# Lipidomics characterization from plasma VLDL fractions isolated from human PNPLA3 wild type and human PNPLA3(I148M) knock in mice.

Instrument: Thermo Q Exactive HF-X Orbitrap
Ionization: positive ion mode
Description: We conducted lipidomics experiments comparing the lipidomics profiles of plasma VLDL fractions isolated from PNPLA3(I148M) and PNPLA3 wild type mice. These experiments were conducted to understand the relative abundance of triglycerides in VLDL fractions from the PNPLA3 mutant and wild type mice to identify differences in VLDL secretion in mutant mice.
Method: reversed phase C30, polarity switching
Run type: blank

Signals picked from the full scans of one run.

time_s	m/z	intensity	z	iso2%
1510	815.8600	4.0e5	-	-
1510	894.9216	4.0e5	-	-
1510	775.6949	3.8e5	-	-
1510	290.2337	3.6e5	-	-
1510	333.1881	3.6e5	-	-
1510	559.5566	2.8e5	-	-
1511	1079.1037	5.1e5	-	-
1511	1113.1088	4.5e5	-	-
1511	1027.0709	4.3e5	-	-
1511	943.9788	4.0e5	-	-
1511	983.0413	3.8e5	-	-
1511	1051.1366	3.7e5	-	-
1511	578.5719	3.7e5	-	-
1511	244.1656	3.5e5	-	-
1513	1035.0777	5.6e5	-	-
1513	1210.2160	5.6e5	-	-
1513	522.5087	5.3e5	-	-
1513	523.4905	3.8e5	-	-
1513	453.4665	3.2e5	-	-
1514	1063.1091	5.2e5	1	-
1514	928.9268	4.7e5	-	-
1514	618.6374	4.0e5	-	-
1514	664.6453	4.0e5	-	-
1514	477.4784	3.5e5	-	-
1514	451.4509	3.5e5	-	-
1514	494.4767	3.3e5	-	-
1514	645.6305	3.3e5	-	-
1514	1015.9941	3.2e5	-	-
1515	392.3133	4.6e5	-	-
1515	860.7655	3.4e5	-	-
1515	1049.0528	2.7e5	-	-
1515	1094.1633	2.5e5	-	-
1515	590.6065	3.8e5	-	-
1515	406.3291	3.7e5	-	-
1516	253.1406	5.6e5	-	-
1516	207.0853	4.4e5	-	-
1516	374.3032	3.3e5	-	-
1516	256.1756	3.3e5	-	-
1516	227.2117	3.3e5	-	-
1516	231.0932	3.0e5	-	-
1517	281.1594	3.4e5	-	-
1517	300.2016	3.2e5	-	-
1517	341.1112	3.0e5	-	-
1518	309.2280	5.5e5	-	-
1518	770.6927	5.1e5	-	-
1519	277.1402	5.7e5	-	-
1519	299.1097	5.5e5	-	-
1519	240.1079	5.0e5	-	-
1519	243.1103	4.6e5	-	-
1519	276.1566	3.6e5	-	-
1519	241.0695	3.5e5	-	-
1519	271.1763	2.8e5	-	-
1520	341.2660	5.3e5	-	-
1520	295.2127	5.2e5	-	-
1520	214.1297	5.0e5	-	-
1520	296.1330	5.0e5	-	-
1520	267.1563	4.9e5	-	-
1520	443.3344	4.8e5	-	-
1520	258.1559	4.8e5	-	-
1520	251.1250	3.8e5	-	-
1520	247.0777	3.8e5	-	-
1520	218.1265	3.7e5	-	-
1520	297.2283	3.0e5	-	-
1520	322.1616	3.0e5	-	-
1520	204.1241	2.9e5	-	-
1520	227.1759	2.7e5	-	-
1520	413.3228	2.7e5	-	-
1520	232.1548	2.5e5	-	-
1521	430.9135	5.6e5	-	-
1521	210.1600	5.4e5	-	-
1521	351.2136	5.0e5	-	-
1521	279.1562	4.7e5	-	-
1521	297.1918	3.9e5	-	-
1521	249.2072	3.7e5	-	-
1521	249.1335	3.7e5	-	-
1521	212.1143	3.4e5	-	-
1521	365.2291	3.2e5	-	-
1521	335.1438	3.2e5	-	-
1521	291.1925	3.1e5	-	-
1521	317.1934	3.1e5	-	-
1521	395.2397	3.0e5	-	-
1521	387.2102	2.9e5	-	-
1521	307.2126	2.9e5	-	-
1521	498.9009	2.9e5	-	-
1521	238.1296	2.9e5	-	-
1521	252.1085	2.7e5	-	-
1521	343.2238	2.4e5	-	-
1521	341.2296	2.3e5	-	-
1521	257.0704	2.2e5	-	-
1521	321.2286	2.0e5	-	-
1522	265.2385	5.4e5	-	-
1522	283.2126	5.2e5	-	-
1522	365.1922	5.1e5	-	-
1522	248.1504	5.0e5	-	-
1522	291.1557	4.9e5	-	-
1522	399.2101	4.5e5	-	-
1522	220.1191	4.5e5	-	-
1522	274.1506	4.2e5	-	-
1522	282.1172	4.2e5	-	-
1522	282.1922	4.1e5	-	-
1522	293.1970	4.1e5	-	-
1522	266.1972	4.0e5	-	-
1522	280.1763	4.0e5	-	-
1522	262.1292	4.0e5	-	-
1522	427.2044	3.9e5	-	-
1522	280.1387	3.9e5	-	-
1522	210.1349	3.8e5	-	-
1522	457.2772	3.8e5	-	-
1522	307.1763	3.7e5	-	-
1522	250.1294	3.6e5	-	-
1522	276.1452	3.5e5	-	-
1522	250.1661	3.5e5	-	-
1522	363.2500	3.4e5	-	-
1522	256.1402	3.4e5	-	-
1522	327.2137	3.4e5	-	-
1522	349.1599	3.4e5	-	-
1522	393.1989	3.4e5	-	-
1522	369.2244	3.3e5	-	-
1522	291.2177	3.2e5	-	-
1522	358.1830	3.1e5	-	-
1522	255.1449	3.1e5	-	-
1522	349.1977	3.0e5	-	-
1522	383.2149	3.0e5	-	-
1522	242.1609	2.9e5	-	-
1522	285.1548	2.9e5	-	-
1522	263.1615	2.9e5	-	-
1522	291.1814	2.6e5	-	-
1522	285.1919	2.3e5	-	-
1522	257.1355	2.3e5	-	-
1522	401.2257	5.6e5	-	-
1522	235.1916	5.6e5	-	-
1522	257.1606	5.6e5	-	-
1522	268.1766	5.5e5	-	-
1522	303.1560	5.4e5	-	-
1522	252.1816	5.4e5	-	-
1522	443.2366	5.3e5	-	-
1522	356.2036	5.3e5	-	-
1522	295.2239	5.2e5	-	-
1522	367.2451	5.1e5	-	-
1522	277.1657	5.1e5	-	-
1522	395.2152	5.1e5	-	-
1522	279.1925	5.0e5	-	-
1522	228.1455	5.0e5	-	-
1522	319.2236	5.0e5	-	-
1522	267.1441	4.9e5	-	-
1522	311.2187	4.9e5	-	-
1522	336.1775	4.8e5	-	-
1522	247.1551	4.7e5	-	-
1522	220.9346	4.7e5	-	-
1522	372.1987	4.7e5	-	-
1522	425.2252	4.5e5	-	-
1522	205.0196	4.5e5	-	-
1522	351.2501	4.4e5	-	-
1522	347.2551	4.3e5	-	-
1522	441.2198	4.2e5	-	-
1522	357.1879	4.2e5	-	-
1522	381.2240	4.2e5	-	-
1522	308.1825	4.2e5	-	-
1522	213.1097	4.1e5	-	-
1522	439.2410	4.0e5	-	-
1522	219.1604	4.0e5	-	-
1522	423.2089	3.9e5	-	-
1522	230.1863	3.9e5	-	-
1522	321.2394	3.8e5	-	-
1522	331.2092	3.8e5	-	-
1522	295.1507	3.8e5	-	-
1522	272.1350	3.7e5	-	-
1522	340.1722	3.7e5	-	-
1522	335.1816	3.7e5	-	-
1522	330.1882	3.7e5	-	-
1522	263.1496	3.7e5	-	-
1522	459.2306	3.7e5	-	-
1522	213.2073	3.6e5	-	-
1522	241.1293	3.6e5	-	-
1522	324.1774	3.6e5	-	-
1522	467.2359	3.6e5	-	-
1522	232.1199	3.6e5	-	-
1522	224.8100	3.6e5	-	-
1522	347.2186	3.6e5	-	-
1522	233.1395	3.5e5	-	-
1522	403.3178	3.5e5	-	-
1522	234.1345	3.5e5	-	-
1522	377.2042	3.4e5	-	-
1522	365.1547	3.4e5	-	-
1522	278.1973	3.4e5	-	-
1522	233.1758	3.4e5	-	-
1522	350.1933	3.3e5	-	-
1522	266.1609	3.3e5	-	-
1522	236.1506	3.3e5	-	-
1522	363.2133	3.2e5	-	-
1522	301.1870	3.1e5	-	-
1522	338.1930	3.1e5	-	-
1522	333.2029	3.1e5	-	-
1522	305.1716	3.1e5	-	-
1522	465.2187	3.0e5	-	-
1522	295.9564	3.0e5	-	-
1522	381.1992	2.9e5	-	-
1522	445.2153	2.8e5	-	-
1522	388.1940	2.8e5	-	-
1522	214.1914	2.8e5	-	-
